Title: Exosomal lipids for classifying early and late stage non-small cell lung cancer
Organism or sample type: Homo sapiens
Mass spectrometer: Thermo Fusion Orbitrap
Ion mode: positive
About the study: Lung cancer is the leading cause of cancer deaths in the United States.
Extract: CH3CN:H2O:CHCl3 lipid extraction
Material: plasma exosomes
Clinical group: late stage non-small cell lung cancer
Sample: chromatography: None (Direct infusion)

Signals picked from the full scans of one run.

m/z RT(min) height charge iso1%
353.136 0.70 5.7e5 1 20
601.230 0.70 5.6e5 - -
648.462 0.70 4.7e5 - -
371.146 0.70 3.5e5 - -
360.324 0.70 2.9e5 - -
686.557 0.70 2.7e5 - -
436.309 0.70 2.0e5 2 48
384.217 0.70 2.0e5 - -
414.296 0.70 1.7e5 2 33
604.442 0.70 1.7e5 1 31
782.570 0.70 1.6e5 - -
391.284 0.70 1.5e5 - -
736.521 0.70 1.3e5 1 46
636.460 0.70 1.3e5 - -
658.525 0.70 1.2e5 - -
742.619 0.70 1.2e5 1 48
715.591 0.70 1.2e5 - -
419.316 0.70 1.2e5 - -
480.837 0.70 1.1e5 - -
592.433 0.70 1.0e5 - -
668.634 0.70 9.7e4 - -
755.620 0.70 9.7e4 - -
512.416 0.70 9.5e4 - -
556.442 0.70 8.6e4 - -
595.164 0.70 8.2e4 - -
644.494 0.70 7.6e4 - -
572.525 0.70 7.0e4 - -
899.613 0.70 6.7e4 - -
586.541 0.70 6.0e4 - -
214.253 0.70 5.8e4 - -
399.326 0.70 5.0e4 - -
467.301 0.70 4.6e4 - -
413.266 0.70 4.5e4 - -
852.802 0.70 3.7e4 - -
441.298 0.70 3.7e4 - -
202.078 0.79 2.5e6 - -
876.801 0.79 2.5e5 - -
786.601 0.79 1.7e5 - -
313.274 0.79 3.5e4 - -
902.817 0.88 2.3e5 - -
760.585 0.88 1.4e5 - -
374.326 0.88 3.2e4 - -
739.650 0.88 2.8e4 - -
385.346 0.88 2.7e4 - -
647.459 0.97 1.0e6 - -
753.613 0.97 9.4e5 - -
758.570 0.97 3.2e5 1 45
463.131 0.97 2.3e5 - -
385.342 0.97 1.9e5 - -
550.217 0.97 1.4e5 - -
667.622 0.97 1.3e5 - -
810.601 0.97 1.1e5 - -
698.255 0.97 4.3e4 - -
568.390 0.97 3.0e4 - -
701.642 1.06 9.8e4 - -
604.225 1.06 3.1e4 - -
420.270 1.06 2.9e4 - -
748.739 1.15 2.9e4 - -
712.697 1.15 2.7e4 - -
760.822 1.24 4.4e4 - -
656.646 1.24 3.8e4 - -
552.214 1.24 3.6e4 - -
163.075 1.24 3.0e4 - -
239.162 1.24 2.7e4 - -
300.202 1.33 1.9e6 - -
371.101 1.33 3.3e5 - -
760.585 1.33 1.2e5 - -
1020.336 1.33 9.0e4 - -
352.160 1.33 3.6e4 - -
1195.821 1.42 6.5e4 - -
558.857 1.42 4.6e4 - -
359.204 1.42 3.0e4 - -
186.149 1.42 2.9e4 - -
670.662 1.42 2.6e4 - -
908.776 1.42 2.3e4 - -
566.889 1.51 1.9e5 - -
351.251 1.51 3.9e4 - -
782.760 1.51 3.5e4 - -
447.904 1.51 2.6e4 - -
634.876 1.60 1.2e5 - -
770.851 1.60 3.3e4 - -
204.084 1.60 2.7e4 - -
512.504 1.69 3.4e4 - -
876.801 1.78 2.1e5 - -
300.202 1.87 1.9e6 - -
462.147 1.87 6.4e5 - -
445.120 1.87 4.4e5 - -
900.801 1.87 2.4e5 - -
783.573 1.87 7.7e4 - -
237.185 1.87 3.8e4 - -
895.715 1.87 3.3e4 - -
796.775 1.87 3.3e4 - -
357.067 1.87 3.2e4 - -
1216.940 1.96 9.3e4 - -
1217.120 1.96 5.9e4 - -
1217.012 1.96 5.6e4 - -
540.889 1.96 3.2e4 - -
834.754 1.96 3.1e4 - -
437.186 1.96 2.9e4 - -
760.585 2.05 1.1e5 - -
